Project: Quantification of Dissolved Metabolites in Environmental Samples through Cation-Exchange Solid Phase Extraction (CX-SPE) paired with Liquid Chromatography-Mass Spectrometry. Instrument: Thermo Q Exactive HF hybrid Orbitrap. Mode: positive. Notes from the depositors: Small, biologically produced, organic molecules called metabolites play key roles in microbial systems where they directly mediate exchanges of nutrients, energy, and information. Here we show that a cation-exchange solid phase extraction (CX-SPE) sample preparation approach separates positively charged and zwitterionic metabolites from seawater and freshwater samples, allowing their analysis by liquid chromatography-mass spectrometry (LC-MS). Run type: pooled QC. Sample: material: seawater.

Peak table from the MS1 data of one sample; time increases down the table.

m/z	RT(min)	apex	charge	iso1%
331.187	4.76	1.4e4	-	-
226.122	4.78	3.1e4	-	-
234.160	4.78	3.0e4	-	-
161.096	4.78	1.8e4	-	-
136.076	4.78	1.5e4	-	-
105.045	4.79	1.2e5	-	-
383.154	4.79	7.9e4	-	-
251.055	4.79	2.6e4	-	-
144.102	4.79	2.4e4	-	-
217.108	4.79	2.1e4	-	-
357.968	4.79	2.1e4	-	-
170.129	4.79	2.0e4	-	-
384.979	4.79	1.9e4	-	-
82.053	4.79	1.8e4	-	-
94.053	4.79	1.7e4	-	-
382.223	4.79	1.6e4	-	-
232.062	4.81	2.4e4	-	-
97.992	4.81	2.1e4	-	-
244.154	4.81	1.8e4	-	-
369.135	4.81	1.5e4	-	-
123.081	4.82	2.6e4	-	-
107.071	4.82	2.3e4	-	-
134.118	4.82	2.2e4	-	-
102.067	4.82	2.1e4	-	-
139.098	4.82	2.0e4	-	-
208.097	4.82	1.7e4	-	-
154.087	4.82	1.7e4	-	-
277.155	4.84	2.5e4	-	-
288.145	4.84	1.8e4	-	-
166.123	4.84	1.7e4	-	-
258.243	4.84	1.6e4	-	-
179.064	4.84	1.5e4	-	-
193.095	4.85	3.0e4	-	-
127.106	4.85	1.7e4	-	-
194.129	4.87	1.9e4	-	-
216.124	4.88	2.4e4	-	-
121.076	4.88	2.1e4	-	-
255.207	4.88	1.7e4	-	-
198.186	4.90	2.6e4	-	-
175.098	4.90	2.2e4	-	-
150.078	4.90	1.7e4	-	-
479.193	4.92	7.1e4	-	-
656.254	4.92	5.8e4	-	-
115.095	4.92	2.2e4	-	-
484.178	4.93	3.1e4	-	-
96.058	4.93	2.6e4	-	-
533.444	4.93	2.4e4	-	-
318.301	4.93	2.1e4	-	-
128.071	4.93	2.0e4	-	-
294.134	4.93	2.0e4	-	-
252.123	4.93	1.5e4	-	-
237.124	4.93	1.4e4	-	-
126.078	4.95	3.1e4	-	-
167.118	4.95	2.1e4	-	-
616.265	4.95	2.0e4	-	-
108.056	4.95	1.9e4	-	-
141.984	4.95	1.9e4	-	-
663.454	4.95	1.8e4	-	-
251.223	4.95	1.7e4	-	-
161.096	4.95	1.6e4	-	-
391.190	4.96	2.4e4	-	-
163.087	4.96	2.0e4	-	-
141.066	4.96	1.8e4	-	-
398.126	4.98	2.7e4	-	-
118.069	4.98	2.6e4	-	-
141.102	4.98	2.2e4	-	-
194.998	4.98	2.2e4	-	-
189.020	4.98	1.7e4	-	-
345.181	4.99	3.8e4	-	-
88.022	4.99	2.5e4	-	-
216.096	4.99	2.2e4	-	-
286.185	4.99	2.0e4	-	-
363.192	4.99	1.9e4	-	-
105.045	5.01	1.2e5	-	-
140.071	5.01	3.3e4	-	-
274.093	5.01	2.9e4	-	-
385.198	5.01	2.5e4	-	-
91.051	5.01	2.3e4	-	-
209.129	5.01	2.2e4	-	-
199.049	5.01	2.0e4	-	-
452.322	5.01	2.0e4	-	-
506.206	5.03	3.4e4	-	-
126.086	5.03	2.5e4	-	-
158.081	5.03	2.0e4	-	-
154.098	5.04	8.8e4	-	-
145.097	5.04	5.0e4	-	-
167.093	5.04	4.3e4	-	-
139.098	5.04	3.9e4	-	-
177.114	5.04	3.2e4	-	-
247.166	5.04	2.7e4	-	-
153.077	5.04	2.2e4	-	-
109.102	5.04	1.9e4	-	-
475.298	5.06	2.7e4	-	-
386.043	5.06	2.6e4	-	-
211.933	5.06	2.5e4	-	-
155.082	5.06	2.0e4	-	-
124.112	5.06	1.8e4	-	-
425.179	5.07	5.3e4	-	-
137.059	5.07	5.0e4	-	-
336.327	5.07	4.3e4	-	-
298.177	5.07	3.4e4	-	-
314.180	5.07	2.5e4	-	-
97.042	5.07	2.5e4	-	-
234.186	5.07	2.0e4	-	-
173.071	5.07	2.0e4	-	-
153.066	5.07	1.9e4	-	-
244.264	5.07	1.9e4	-	-
132.056	5.07	1.8e4	-	-
140.127	5.07	1.8e4	-	-
112.062	5.09	4.6e4	-	-
120.056	5.09	4.1e4	-	-
136.076	5.09	2.7e4	-	-
106.066	5.09	2.5e4	-	-
382.201	5.09	2.3e4	-	-
108.081	5.09	2.3e4	-	-
164.107	5.09	2.3e4	-	-
493.328	5.09	2.2e4	-	-
404.079	5.10	3.8e4	-	-
444.096	5.10	3.2e4	-	-
297.192	5.10	2.2e4	-	-
388.255	5.10	1.8e4	-	-
146.082	5.12	2.4e4	-	-
403.235	5.12	2.4e4	-	-
179.118	5.12	2.1e4	-	-
251.055	5.12	1.9e4	-	-
141.047	5.13	3.0e4	-	-
347.150	5.15	6.2e4	-	-
180.160	5.15	2.8e4	-	-
591.404	5.15	2.7e4	-	-
289.249	5.15	2.6e4	-	-
86.097	5.15	2.2e4	-	-
226.211	5.15	2.0e4	-	-
150.092	5.15	1.8e4	-	-
381.239	5.16	6.4e4	-	-
112.051	5.16	6.3e4	-	-
533.351	5.16	3.2e4	-	-
371.230	5.16	3.2e4	-	-
461.274	5.16	2.7e4	-	-
370.187	5.16	2.6e4	-	-
144.081	5.16	2.5e4	-	-
137.071	5.16	2.5e4	-	-
663.455	5.18	2.9e4	-	-
393.292	5.18	2.5e4	-	-
240.233	5.18	2.3e4	-	-
227.184	5.19	2.1e4	-	-
112.096	5.21	2.2e4	-	-
154.087	5.23	2.3e4	-	-
166.081	5.24	8.7e4	-	-
337.185	5.24	3.0e4	-	-
144.102	5.24	2.2e4	-	-
136.076	5.24	2.1e4	-	-
120.066	5.24	1.8e4	-	-
344.229	5.24	1.8e4	-	-
140.127	5.24	1.6e4	-	-
449.266	5.26	2.7e4	-	-
226.123	5.26	2.2e4	-	-
124.112	5.26	2.1e4	-	-
177.114	5.26	1.8e4	-	-
127.073	5.27	1.0e5	-	-
358.234	5.27	3.5e4	-	-
553.219	5.27	3.2e4	-	-
708.512	5.27	3.1e4	-	-
158.097	5.27	2.5e4	-	-
98.061	5.27	2.4e4	-	-
227.264	5.27	2.3e4	-	-
536.166	5.27	2.3e4	-	-
217.108	5.27	2.2e4	-	-
383.135	5.27	2.1e4	-	-
158.118	5.27	2.1e4	-	-
138.969	5.27	1.5e4	-	-
680.481	5.29	2.7e4	-	-
252.049	5.29	2.6e4	-	-
149.060	5.29	1.7e4	-	-
113.060	5.30	2.3e4	-	-
165.991	5.30	1.6e4	-	-
93.035	5.32	3.3e4	-	-
700.098	5.32	3.3e4	-	-
216.095	5.32	2.9e4	-	-
151.012	5.32	2.7e4	-	-
391.190	5.32	2.6e4	-	-
189.066	5.32	2.4e4	-	-
216.124	5.32	2.2e4	-	-
240.143	5.32	2.1e4	-	-
131.118	5.32	1.8e4	-	-
161.096	5.33	2.2e4	-	-
638.198	5.33	1.9e4	-	-
198.149	5.33	1.9e4	-	-
210.059	5.35	2.7e4	-	-
182.118	5.35	2.3e4	-	-
328.203	5.35	2.2e4	-	-
393.291	5.35	2.2e4	-	-
289.176	5.35	2.2e4	-	-
195.146	5.35	2.1e4	-	-
151.033	5.35	2.1e4	-	-
388.255	5.35	2.0e4	-	-
199.049	5.35	1.6e4	-	-
243.150	5.36	9.3e4	-	-
323.175	5.36	5.1e4	-	-
118.117	5.36	4.9e4	-	-
212.902	5.36	3.8e4	-	-
